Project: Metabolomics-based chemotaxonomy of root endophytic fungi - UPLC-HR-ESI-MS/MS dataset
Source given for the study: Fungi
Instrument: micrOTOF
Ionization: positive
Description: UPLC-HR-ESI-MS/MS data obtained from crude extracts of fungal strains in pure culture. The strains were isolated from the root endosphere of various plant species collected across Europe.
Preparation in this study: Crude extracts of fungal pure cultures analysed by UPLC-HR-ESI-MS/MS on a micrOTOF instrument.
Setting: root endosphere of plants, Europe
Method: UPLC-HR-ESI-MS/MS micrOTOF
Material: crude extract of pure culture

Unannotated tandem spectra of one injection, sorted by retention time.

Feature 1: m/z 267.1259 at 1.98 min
104.883	274
107.080	450
114.092	626
116.959	779
119.043	999
123.082	724
130.947	165
161.043	626
162.125	680
170.047	439

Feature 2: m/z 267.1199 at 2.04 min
97.963	319
97.970	372
97.976	202
102.054	574
109.081	531
116.987	808
121.089	819
136.054	999
148.893	553
148.994	553
173.996	861
205.089	935

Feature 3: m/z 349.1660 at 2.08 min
110.071	999
116.068	999
123.103	638
152.143	758
161.091	578
163.008	879
179.008	782
186.026	794
199.112	758
209.083	662
210.049	770
215.123	638
219.044	602
224.968	855
309.003	445

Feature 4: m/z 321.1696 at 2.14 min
98.058	490
98.064	577
99.054	451
102.941	672
105.046	442
108.088	663
109.021	605
111.046	461
112.079	749
118.033	692
125.062	567
132.047	999
171.093	855
186.130	538
188.120	500
191.972	596
234.994	634
239.081	567

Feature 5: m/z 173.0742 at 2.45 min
118.054	454
118.061	999
118.068	976
118.074	545
118.081	250
118.088	136

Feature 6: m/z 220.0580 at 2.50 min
105.078	934
112.053	986
112.975	480
117.069	558
119.029	882
120.077	636
121.068	947
122.927	584
136.930	739
143.092	675
144.066	818
145.971	506
189.053	688
193.056	545
200.028	999

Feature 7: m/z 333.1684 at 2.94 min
95.050	674
95.056	999
95.062	743
96.043	779
99.954	801
99.960	848
107.080	801
107.087	859
121.040	743
121.047	837
131.042	732
131.049	720
131.996	685
137.086	871
137.094	895
138.069	697
157.094	697
189.018	709

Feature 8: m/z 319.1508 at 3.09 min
95.093	791
95.099	869
105.065	753
127.059	779
127.066	726
143.077	999
143.084	973
147.070	921
148.127	830
148.135	765
158.099	895
185.066	921
185.075	856
189.088	882
215.142	791
215.151	765
218.162	869
267.120	804

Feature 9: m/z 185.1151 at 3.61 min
95.081	203
95.087	507
95.093	536
95.099	261
128.063	854
130.040	854
147.047	116
148.050	999

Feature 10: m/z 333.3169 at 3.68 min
95.075	815
95.081	907
105.065	815
105.072	746
109.061	678
109.067	919
132.032	746
132.040	999
132.083	700
134.069	804
134.076	666
145.051	723
155.023	678
172.074	666
179.059	666
206.155	746
217.056	746
330.752	838

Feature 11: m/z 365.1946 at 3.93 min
136.967	779
145.059	439
147.070	736
161.011	736
168.024	439
169.063	439
173.134	560
186.078	626
187.006	549
189.114	768
192.060	867
203.066	670
218.988	999
289.050	680
304.154	604
319.042	549
337.148	483
363.231	417

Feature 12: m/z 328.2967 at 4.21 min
101.055	440
101.062	719
101.068	580
107.047	741
109.067	795
115.023	719
118.074	634
121.047	999
131.078	999
131.996	354
133.100	494
135.041	559
143.084	344
149.087	354
161.019	559
175.112	569
177.067	644

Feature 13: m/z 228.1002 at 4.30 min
95.044	575
95.050	643
95.056	397
96.006	410
96.012	739
96.018	588
96.024	274
116.945	739
117.021	561
117.069	766
123.011	616
123.082	753
126.937	274
142.083	958
155.071	999
172.984	643
183.127	725

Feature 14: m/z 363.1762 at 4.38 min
100.068	765
100.074	999
109.021	777
131.049	765
131.085	999
131.093	740
131.114	962
131.122	814
153.053	900
154.984	851
154.992	950
156.101	740
186.815	789
197.163	752
226.170	789
226.179	987
241.178	777
301.127	839

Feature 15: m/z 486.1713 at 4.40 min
109.021	527
199.112	554
217.168	417
223.076	445
247.132	459
253.108	486
268.055	554
268.065	465
276.132	417
276.143	588
276.153	424
329.103	472
329.114	999
329.126	965
329.137	500
337.136	465
377.272	417
422.115	445

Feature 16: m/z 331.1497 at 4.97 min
95.081	610
95.087	661
105.033	623
107.093	843
109.061	908
114.092	649
119.084	739
123.068	999
137.094	714
137.116	960
146.070	688
146.093	804
186.217	675
195.100	830
197.048	921
203.066	973
245.010	739
252.190	584

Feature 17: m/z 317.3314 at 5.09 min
96.080	597
96.087	539
97.054	678
97.060	827
98.966	655
114.051	586
116.987	999
120.070	655
121.047	643
123.131	689
128.063	712
131.071	655
150.097	643
169.063	987
173.017	735
201.134	597
237.993	562
245.159	827

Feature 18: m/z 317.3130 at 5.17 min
105.072	999
157.102	904
161.083	666
197.137	317
209.883	159

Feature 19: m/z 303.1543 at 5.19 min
105.052	595
120.091	999
135.086	213
157.110	415
174.013	539
183.084	662
187.032	135
226.160	460

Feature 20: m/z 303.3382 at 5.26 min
106.083	999
107.087	517
113.023	735
133.107	539
143.092	804
158.059	735
165.082	689
171.076	964
173.176	873
185.092	907
195.056	551
195.109	884
215.058	815
227.069	678

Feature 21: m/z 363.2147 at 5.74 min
107.087	679
133.100	786
141.063	759
152.080	826
159.066	506
169.105	799
185.083	400
199.148	480
206.100	893
206.128	853
207.150	972
209.120	786
218.143	573
230.122	626
273.069	813
286.303	853
329.183	999
333.206	946

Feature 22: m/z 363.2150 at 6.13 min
96.998	490
97.004	767
97.010	553
98.058	553
98.064	571
109.087	580
128.999	500
151.063	437
159.058	508
176.113	642
181.070	999
185.100	446
216.037	508
217.121	518
233.012	464
255.103	518
269.085	660
286.206	482

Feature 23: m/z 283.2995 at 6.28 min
116.966	692
117.930	406
119.091	801
120.070	878
128.063	746
132.054	461
135.100	812
149.103	648
155.094	702
173.092	538
192.087	450
205.080	461
209.074	549
209.102	483
211.053	900
244.146	999

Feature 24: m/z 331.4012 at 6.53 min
97.067	155
97.073	411
97.079	455
97.085	222
129.115	455
153.068	788
158.155	122
175.196	655
185.075	500
187.067	644
228.142	999

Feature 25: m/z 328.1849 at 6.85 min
94.994	348
95.000	290
131.100	999
156.140	420
161.083	927
191.084	956
199.139	652
201.116	782
222.091	724
231.058	767
247.022	724
253.948	232
307.141	261

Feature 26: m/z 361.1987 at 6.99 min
102.131	720
119.084	546
129.043	732
131.078	488
136.930	534
149.134	801
161.099	662
167.005	430
185.135	616
190.041	453
199.130	999
199.184	941
202.216	999
242.007	441
264.263	616
265.141	685
266.912	360
272.105	511

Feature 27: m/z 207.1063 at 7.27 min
95.037	172
95.044	484
95.050	575
95.056	373
95.062	404
95.068	545
95.075	414
95.081	161
107.087	575
115.064	999
120.063	676
123.004	303
147.926	282
150.027	394
151.095	605
164.039	686
165.057	636
188.172	262

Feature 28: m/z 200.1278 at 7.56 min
98.052	403
98.058	924
98.064	999
98.070	626
98.077	268
98.083	164
124.935	119
169.072	224
169.080	701
169.088	954
169.096	611
169.105	268
169.113	164

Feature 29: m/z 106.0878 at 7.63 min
95.888	999

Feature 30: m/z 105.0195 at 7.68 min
96.560	259
96.567	759
96.573	999
96.579	647
96.585	240
96.592	148

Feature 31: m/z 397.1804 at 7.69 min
110.065	840
122.111	987
147.070	585
153.060	585
165.163	573
171.084	877
173.101	987
176.991	707
182.114	999
211.155	840
220.098	573
230.113	646
260.139	865
267.213	670
286.163	707
303.147	585
358.237	707
376.446	962

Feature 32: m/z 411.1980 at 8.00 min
96.000	405
96.006	782
96.012	927
96.018	883
96.024	652
96.031	333
102.118	999
145.978	782
161.099	666
165.891	709
173.946	652
177.000	883
194.090	536
226.954	709
237.121	984
245.169	463
252.149	854
297.129	825

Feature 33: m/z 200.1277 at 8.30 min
117.048	844
143.054	999

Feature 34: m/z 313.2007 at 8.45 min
95.081	408
95.087	678
95.093	565
95.099	269
98.997	165
99.003	487
99.010	625
99.016	408
105.052	469
107.047	374
109.114	591
113.023	999
126.066	860
145.097	495
197.074	582
209.175	200
221.089	252
221.949	148

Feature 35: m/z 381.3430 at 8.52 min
211.127	999
236.086	330
299.146	443
360.404	82
376.200	237

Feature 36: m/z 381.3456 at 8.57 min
95.050	228
95.056	430
95.062	367
95.068	164
135.034	531
135.078	999
187.119	455
199.014	303
366.798	164

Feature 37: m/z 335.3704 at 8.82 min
155.126	661
173.084	235
289.147	999
307.687	118

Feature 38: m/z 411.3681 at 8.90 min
97.010	214
97.017	606
97.023	761
97.029	452
97.035	190
99.079	321
99.086	678
99.092	654
99.098	285
99.105	131
134.040	226
173.059	155
175.070	749
203.120	523
228.161	595
247.142	999
274.120	309
341.171	547

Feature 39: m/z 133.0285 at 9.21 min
109.220	999

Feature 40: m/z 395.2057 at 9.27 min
116.897	231
171.076	755
203.084	682
208.029	743
278.989	999
289.136	512
289.180	475
293.124	585
296.210	268
311.767	292
338.093	877

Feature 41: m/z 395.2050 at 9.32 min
100.106	588
100.112	623
100.119	376
113.063	458
113.997	505
119.084	776
130.048	635
140.062	776
158.107	987
159.074	917
175.070	588
207.050	858
221.202	764
283.035	611
288.090	999
301.061	681
393.215	740

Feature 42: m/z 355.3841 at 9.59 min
105.026	999
111.046	791
123.068	818
125.027	895
126.023	960
147.078	830
163.040	856
185.075	947
218.190	791
239.111	610
251.172	818
255.133	376
279.169	675
301.182	765
314.160	636
339.180	376

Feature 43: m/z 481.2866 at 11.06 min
142.129	523
177.067	666
195.047	840
203.102	888
223.067	999
238.071	634
244.076	444
247.002	761
261.123	571
278.099	824
310.691	729
317.195	602
346.033	777
368.272	539
403.228	491
405.232	840
477.255	571
479.297	666

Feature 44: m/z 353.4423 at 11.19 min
101.113	298
101.119	712
101.125	808
101.132	521
101.138	244
112.032	786
132.127	489
141.985	606
156.959	446
161.003	489
181.036	606
185.974	308
203.139	404
222.053	999
226.017	489
295.205	574

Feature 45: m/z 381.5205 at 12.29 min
98.102	535
98.108	816
98.114	563
98.121	253
108.002	324
131.085	844
142.076	746
156.093	999
159.098	859
197.119	352
251.192	859
252.149	774
254.211	886
307.252	563
379.273	605
